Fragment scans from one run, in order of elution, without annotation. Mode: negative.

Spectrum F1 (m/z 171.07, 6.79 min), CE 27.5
74.99|0.02
93.81|0.02
111.12|0.03
123.91|0.02
124.87|0.03
126.38|0.07
127.10|0.34
152.04|0.04
152.99|0.20
154.04|0.02
159.10|0.01
171.10|1.00

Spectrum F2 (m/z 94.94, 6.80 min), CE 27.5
77.05|0.01
94.84|1.00

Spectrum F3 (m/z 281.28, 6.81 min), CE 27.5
84.95|0.13
111.14|0.09
211.06|0.06
217.01|0.06
219.18|0.06
224.80|0.14
236.99|0.16
238.06|0.08
245.40|0.15
247.82|0.11
250.07|0.06
258.72|0.13
262.45|0.14
263.17|1.00
264.29|0.33
265.18|0.18
268.24|0.47
271.73|0.69
272.95|0.08
281.31|0.67

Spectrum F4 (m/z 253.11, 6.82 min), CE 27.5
91.01|0.04
208.40|0.06
209.06|0.08
230.90|0.25
234.03|0.36
234.93|1.00
235.85|0.05
240.78|0.11
243.41|0.08
244.11|0.14
244.96|0.06
253.16|0.20

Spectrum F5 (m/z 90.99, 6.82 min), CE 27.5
59.00|0.08
70.99|0.07
88.88|0.04
90.95|1.00

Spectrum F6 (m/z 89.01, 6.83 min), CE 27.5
88.10|0.08
88.99|1.00

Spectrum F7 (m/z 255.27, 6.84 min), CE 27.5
211.00|0.23
226.95|0.06
233.10|0.18
233.97|0.08
236.16|0.15
237.07|1.00
238.23|0.10
242.71|0.17
245.54|0.15
246.75|0.25
255.20|0.91

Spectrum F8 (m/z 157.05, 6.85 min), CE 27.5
101.02|0.01
111.04|0.01
112.14|0.01
113.03|0.08
113.92|0.01
139.02|0.06
157.01|1.00

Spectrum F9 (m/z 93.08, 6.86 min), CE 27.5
91.99|0.03
92.91|1.00

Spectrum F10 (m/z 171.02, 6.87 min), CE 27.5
78.98|0.02
111.05|0.03
124.95|0.02
127.03|0.34
142.94|0.03
151.05|0.02
152.00|0.05
153.03|0.17
155.82|0.01
171.00|1.00

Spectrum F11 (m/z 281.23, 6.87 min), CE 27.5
120.49|0.08
207.74|0.07
219.02|0.06
235.92|0.08
236.90|0.29
237.95|0.25
238.81|0.18
253.28|0.12
255.88|0.14
258.13|0.18
259.02|0.26
260.05|0.34
262.23|0.22
263.14|1.00
264.02|0.15
266.04|0.08
267.32|0.07
268.03|0.16
270.84|0.11
271.77|0.45
272.43|0.25
281.11|0.43

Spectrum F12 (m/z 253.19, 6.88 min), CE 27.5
88.93|0.08
160.92|0.05
194.13|0.05
209.00|0.23
230.78|0.10
231.54|0.08
234.16|0.37
234.91|1.00
243.22|0.17
243.99|0.22
253.06|0.48

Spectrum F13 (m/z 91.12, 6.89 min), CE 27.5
58.88|0.09
70.86|0.12
88.95|0.06
91.03|1.00

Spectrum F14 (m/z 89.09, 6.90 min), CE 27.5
88.12|0.11
89.01|1.00

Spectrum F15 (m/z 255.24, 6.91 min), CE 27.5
122.88|0.04
124.86|0.03
136.95|0.08
168.06|0.06
179.07|0.05
194.07|0.04
195.26|0.07
210.89|0.11
212.10|0.11
224.16|0.03
226.14|0.08
227.12|0.04
232.03|0.15
233.04|0.14
235.95|0.14
237.06|0.63
237.83|0.30
245.70|0.32
246.80|0.37
255.36|1.00

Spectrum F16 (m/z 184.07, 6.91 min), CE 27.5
69.02|0.12
84.87|0.05
89.02|0.42
96.99|0.04
101.05|0.06
109.01|0.07
111.03|0.04
112.19|0.10
112.91|0.05
125.30|0.16
139.05|1.00
140.05|0.15
140.86|0.09
154.75|0.11
158.24|0.10
165.13|0.57
166.04|0.30
167.31|0.07

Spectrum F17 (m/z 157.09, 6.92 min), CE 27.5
59.11|0.01
87.00|0.01
101.03|0.02
110.89|0.01
112.90|0.07
113.81|0.02
124.99|0.01
138.26|0.01
139.04|0.04
140.12|0.01
157.00|1.00

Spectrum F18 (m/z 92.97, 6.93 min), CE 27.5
91.95|0.01
92.94|1.00

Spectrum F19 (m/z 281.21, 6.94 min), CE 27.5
153.00|0.13
181.41|0.11
205.73|0.14
209.06|0.22
218.18|0.04
224.08|0.06
236.97|0.74
238.04|0.08
254.38|0.07
258.20|0.38
259.15|0.22
259.85|0.76
262.04|0.06
263.08|1.00
263.82|0.18
265.13|0.06
267.51|0.18
268.31|0.09
271.94|0.61
272.79|0.39
280.94|0.29

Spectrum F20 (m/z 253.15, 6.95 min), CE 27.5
112.99|0.04
143.08|0.07
151.09|0.05
179.26|0.06
180.05|0.07
191.23|0.08
192.04|0.05
194.17|0.05
208.93|0.41
230.42|0.35
234.09|0.65
234.94|1.00
236.05|0.30
236.85|0.17
240.85|0.13
243.13|0.31
243.98|0.58
244.88|0.13
253.24|0.53

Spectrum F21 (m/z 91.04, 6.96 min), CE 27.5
58.92|0.05
70.95|0.07
88.88|0.04
90.94|1.00

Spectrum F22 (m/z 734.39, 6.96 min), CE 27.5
265.24|0.06
655.16|0.53
700.88|0.13
705.13|0.17
706.20|0.05
707.55|0.14
728.98|1.00

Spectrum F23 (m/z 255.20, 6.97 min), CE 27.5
111.01|0.07
134.82|0.04
167.11|0.05
193.32|0.05
195.15|0.05
207.22|0.03
211.08|0.08
212.17|0.04
223.26|0.03
227.08|0.07
232.20|0.14
232.80|0.21
233.89|0.23
236.05|0.19
236.84|0.76
237.85|0.04
242.82|0.20
245.76|0.21
246.98|0.09
255.17|1.00

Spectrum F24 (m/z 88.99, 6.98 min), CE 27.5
88.87|1.00

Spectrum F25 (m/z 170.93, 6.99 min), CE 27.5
74.92|0.02
109.12|0.01
110.88|0.02
125.99|0.02
127.06|0.27
141.05|0.03
141.99|0.01
151.99|0.04
153.05|0.11
171.10|1.00

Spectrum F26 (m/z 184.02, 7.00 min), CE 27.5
57.09|0.07
68.89|0.25
73.19|0.05
88.96|0.69
93.11|0.18
98.98|0.06
110.96|0.06
113.82|0.07
120.93|0.34
122.94|0.12
124.09|0.05
124.89|0.07
137.40|0.06
138.99|0.99
139.93|0.22
141.04|0.28
152.96|0.09
155.09|0.16
156.03|0.06
165.06|1.00
165.92|0.11
167.01|0.06

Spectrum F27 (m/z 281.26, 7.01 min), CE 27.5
96.94|0.07
149.03|0.08
169.08|0.23
180.15|0.45
236.13|0.09
237.05|0.15
248.13|0.07
258.79|0.09
259.61|0.62
261.95|0.24
262.93|0.44
263.54|0.14
264.35|0.07
265.23|0.05
271.00|0.15
271.84|0.64
272.80|1.00
281.06|0.55

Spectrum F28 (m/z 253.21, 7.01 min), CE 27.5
208.16|0.09
208.93|0.24
230.28|0.06
231.25|0.21
231.94|0.05
234.17|0.40
234.89|1.00
235.90|0.24
237.93|0.05
239.95|0.05
243.09|0.40
244.12|0.47
244.86|0.30
253.08|0.54

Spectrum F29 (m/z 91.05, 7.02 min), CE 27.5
58.99|0.09
70.99|0.08
88.94|0.03
90.88|1.00

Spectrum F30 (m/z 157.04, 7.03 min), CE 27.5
75.07|0.01
97.02|0.02
101.04|0.02
111.00|0.01
113.19|0.04
126.92|0.01
128.02|0.01
138.23|0.02
139.16|0.04
142.14|0.01
148.08|0.01
156.99|1.00

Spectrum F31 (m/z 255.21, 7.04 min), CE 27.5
148.91|0.06
188.01|0.03
192.79|0.05
193.41|0.05
194.15|0.04
210.01|0.04
211.10|0.30
226.27|0.06
232.01|0.06
233.07|0.24
233.98|0.07
235.88|0.15
236.87|0.65
238.02|0.18
241.08|0.15
242.96|0.17
244.87|0.08
245.81|0.29
246.76|0.12
247.60|0.14
251.10|0.06
255.14|1.00

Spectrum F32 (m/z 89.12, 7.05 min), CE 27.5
59.08|0.01
70.95|0.01
88.86|1.00

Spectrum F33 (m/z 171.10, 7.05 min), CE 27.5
58.99|0.01
75.19|0.02
98.99|0.01
108.94|0.02
125.12|0.07
127.04|0.16
128.17|0.02
139.00|0.01
141.07|0.02
148.91|0.01
150.00|0.07
152.00|0.06
152.99|0.22
153.94|0.05
160.90|0.03
162.91|0.04
170.95|1.00

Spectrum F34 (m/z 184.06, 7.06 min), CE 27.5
69.02|0.20
89.07|1.00
93.15|0.22
96.88|0.13
100.97|0.61
109.48|0.10
111.03|0.13
114.54|0.11
121.06|0.08
122.91|0.09
135.18|0.12
137.40|0.24
138.95|0.77
139.96|0.11
140.99|0.09
150.06|0.10
150.94|0.16
155.04|0.17
164.96|0.98
166.05|0.42
170.08|0.15
184.22|0.07

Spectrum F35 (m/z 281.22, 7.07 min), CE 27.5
83.06|0.04
192.84|0.04
226.28|0.10
235.91|0.12
236.93|0.26
249.61|0.08
258.22|0.26
259.65|0.17
262.95|0.49
264.92|0.10
268.28|0.12
271.16|0.22
272.46|1.00
280.93|0.07

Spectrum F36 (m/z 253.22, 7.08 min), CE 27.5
164.14|0.05
191.25|0.06
208.79|0.13
221.52|0.07
230.09|0.07
230.94|0.21
231.95|0.10
233.82|0.15
234.99|1.00
236.06|0.33
243.25|0.14
243.93|0.33
253.10|0.25

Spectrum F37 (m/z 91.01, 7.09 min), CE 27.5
58.92|0.05
70.93|0.06
88.85|0.05
90.89|1.00

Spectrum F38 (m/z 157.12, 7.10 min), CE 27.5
74.07|0.01
97.01|0.01
99.07|0.01
101.08|0.02
112.22|0.02
113.05|0.07
126.99|0.02
129.19|0.01
138.12|0.01
138.95|0.10
140.06|0.01
157.12|1.00

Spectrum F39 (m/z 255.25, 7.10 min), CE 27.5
196.90|0.05
210.72|0.09
211.38|0.07
223.16|0.05
231.91|0.30
233.15|0.29
234.03|0.23
236.93|1.00
238.13|0.30
242.39|0.08
245.62|0.43
246.48|0.19
247.10|0.10
255.23|0.75

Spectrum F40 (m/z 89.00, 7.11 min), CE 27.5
87.97|0.06
89.03|1.00

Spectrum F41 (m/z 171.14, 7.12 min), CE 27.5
58.91|0.03
74.89|0.04
99.14|0.02
105.73|0.04
126.39|0.08
127.08|0.36
128.41|0.05
141.32|0.02
143.06|0.02
149.88|0.05
151.88|0.06
152.92|0.24
153.85|0.05
162.97|0.06
171.10|1.00

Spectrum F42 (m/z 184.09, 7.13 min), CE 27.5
56.88|0.13
87.06|0.06
88.98|1.00
91.93|0.23
96.00|0.09
100.64|0.10
101.26|0.26
109.02|0.27
121.17|0.08
137.10|0.12
138.96|0.87
140.17|0.43
141.09|0.38
147.26|0.08
153.11|0.17
155.12|0.26
155.99|0.12
162.16|0.06
165.07|0.88
165.83|0.19
167.06|0.07
184.46|0.21

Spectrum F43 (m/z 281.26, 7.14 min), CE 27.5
153.00|0.12
195.05|0.04
221.37|0.11
237.06|0.24
237.95|0.07
249.94|0.13
251.11|0.21
257.96|0.05
258.93|0.49
259.53|0.12
261.66|0.13
262.64|0.15
263.28|0.27
264.09|0.12
266.15|0.16
268.11|0.32
268.86|0.05
271.59|1.00
272.74|0.69
281.55|0.18

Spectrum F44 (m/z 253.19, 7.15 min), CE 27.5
137.06|0.05
154.14|0.05
179.03|0.05
193.04|0.04
207.63|0.07
208.92|0.13
222.43|0.08
231.21|0.39
231.90|0.14
232.60|0.11
233.73|0.15
234.97|1.00
239.94|0.05
243.11|0.24
248.99|0.07
253.20|0.27

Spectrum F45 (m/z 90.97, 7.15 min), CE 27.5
59.05|0.05
70.91|0.10
88.91|0.05
90.95|1.00

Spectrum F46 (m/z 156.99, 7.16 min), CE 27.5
59.21|0.01
70.98|0.01
83.11|0.01
84.97|0.01
100.96|0.02
112.07|0.02
112.98|0.03
114.02|0.01
115.10|0.01
125.26|0.01
127.88|0.01
129.06|0.01
129.89|0.01
137.98|0.01
139.07|0.03
147.03|0.01
157.16|1.00

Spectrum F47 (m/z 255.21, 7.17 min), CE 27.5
80.67|0.06
184.15|0.08
209.66|0.04
211.11|0.15
214.23|0.05
232.42|0.11
233.14|0.26
233.92|0.32
235.98|0.41
236.87|1.00
238.18|0.06
244.97|0.16
246.11|0.49
255.03|0.81

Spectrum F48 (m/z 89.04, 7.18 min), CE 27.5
70.90|0.01
88.92|1.00

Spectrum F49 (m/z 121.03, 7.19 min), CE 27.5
77.04|0.04
77.92|0.01
120.91|1.00

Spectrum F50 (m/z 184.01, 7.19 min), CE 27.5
69.03|0.10
83.10|0.10
89.07|0.32
91.90|0.08
96.15|0.05
97.06|0.06
100.09|0.06
101.27|0.07
108.98|0.12
119.80|0.08
120.78|0.09
125.10|0.06
136.97|0.16
139.10|1.00
140.27|0.05
141.03|0.05
142.99|0.04
155.94|0.08
164.87|0.92
165.89|0.07
166.99|0.07
174.45|0.10

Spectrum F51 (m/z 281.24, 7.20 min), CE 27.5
149.76|0.08
152.82|0.21
167.96|0.14
179.05|0.04
180.94|0.05
189.94|0.18
218.95|0.11
236.93|0.51
238.09|0.06
239.10|0.10
254.84|0.08
259.01|0.46
259.92|0.29
261.97|0.32
263.11|0.49
264.00|0.09
264.98|0.11
267.63|0.11
268.89|0.09
271.03|0.23
272.42|1.00
281.46|0.33

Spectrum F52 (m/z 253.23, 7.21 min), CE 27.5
137.16|0.05
161.22|0.04
181.09|0.05
208.87|0.35
222.33|0.05
225.18|0.12
231.44|0.04
233.81|0.23
234.92|1.00
236.01|0.20
236.84|0.05
240.13|0.23
243.01|0.22
244.22|0.28
244.93|0.07
253.08|0.25

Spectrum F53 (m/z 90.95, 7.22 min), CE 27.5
58.99|0.05
70.95|0.06
89.02|0.04
91.04|1.00

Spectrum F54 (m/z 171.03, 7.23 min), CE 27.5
74.99|0.04
96.84|0.02
111.05|0.02
125.06|0.09
127.10|0.31
127.77|0.02
148.02|0.02
152.01|0.07
152.97|0.21
153.96|0.06
159.01|0.04
171.07|1.00

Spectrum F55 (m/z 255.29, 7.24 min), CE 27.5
111.12|0.12
134.71|0.08
145.88|0.08
149.04|0.06
156.73|0.15
164.91|0.04
183.04|0.09
192.19|0.29
205.22|0.05
210.99|0.23
219.44|0.06
231.88|0.07
233.13|0.25
233.98|0.31
236.12|0.62
236.99|0.80
238.18|0.14
242.23|0.05
245.22|0.15
246.33|0.21
247.03|0.27
255.26|1.00

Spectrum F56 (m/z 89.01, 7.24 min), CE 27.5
88.26|0.11
88.90|1.00

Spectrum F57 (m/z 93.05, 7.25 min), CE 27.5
91.92|0.03
92.93|1.00

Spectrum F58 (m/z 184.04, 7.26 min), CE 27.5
57.08|0.09
88.93|0.46
92.75|0.13
96.95|0.13
101.08|0.18
107.13|0.06
109.09|0.16
112.83|0.07
126.48|0.12
137.99|0.07
139.04|1.00
140.03|0.31
141.08|0.22
152.96|0.05
165.17|0.68
166.11|0.06
167.20|0.14
174.96|0.06

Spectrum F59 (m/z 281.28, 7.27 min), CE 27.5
96.99|0.12
156.78|0.06
170.89|0.06
193.13|0.05
208.82|0.17
219.18|0.05
236.36|0.06
237.10|0.30
237.97|0.17
258.02|0.38
258.85|0.25
260.00|0.24
262.62|0.51
263.36|0.25
267.81|0.21
271.39|0.51
272.00|1.00
272.88|0.49
276.78|0.12
277.76|0.07
281.11|0.31

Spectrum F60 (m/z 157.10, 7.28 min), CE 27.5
59.08|0.01
84.99|0.01
99.01|0.01
100.78|0.03
110.84|0.04
111.84|0.01
113.03|0.09
115.14|0.01
127.05|0.01
128.05|0.01
128.91|0.01
138.05|0.01
139.04|0.04
140.00|0.01
157.01|1.00

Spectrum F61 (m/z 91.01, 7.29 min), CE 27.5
59.08|0.05
71.04|0.10
88.95|0.05
90.90|1.00

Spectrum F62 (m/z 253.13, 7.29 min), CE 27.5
136.95|0.08
178.90|0.07
199.94|0.04
209.12|0.11
209.90|0.13
230.82|0.23
234.16|0.17
235.02|1.00
235.96|0.12
243.09|0.26
244.18|0.39
253.26|0.10

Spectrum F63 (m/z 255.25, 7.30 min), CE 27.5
125.10|0.07
147.01|0.08
162.07|0.06
188.20|0.10
210.93|0.20
211.92|0.05
213.27|0.06
227.18|0.11
229.12|0.09
231.97|0.06
233.75|0.32
236.03|0.59
237.06|1.00
238.02|0.17
242.46|0.09
245.27|0.26
246.14|0.78
246.85|0.15
255.15|0.98

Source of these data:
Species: Rattus norvegicus
Acquired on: Thermo Q Exactive Orbitrap
Preparation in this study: Brain hemisphere flash frozen in liquid nitrogen; reversed phase ACE Excel 2 C18-PFP column (100 x 2.1 mm, 2 um); Thermo Q Exactive Orbitrap, positive and negative modes.
Sample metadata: material: brain tissue; method: negative mode, reversed phase C18-PFP; chromatography: Reversed phase; ACE Excel 2 C18-PFP (100 x 2.1mm, 2um)
Project: Cocaine administration and withdrawal
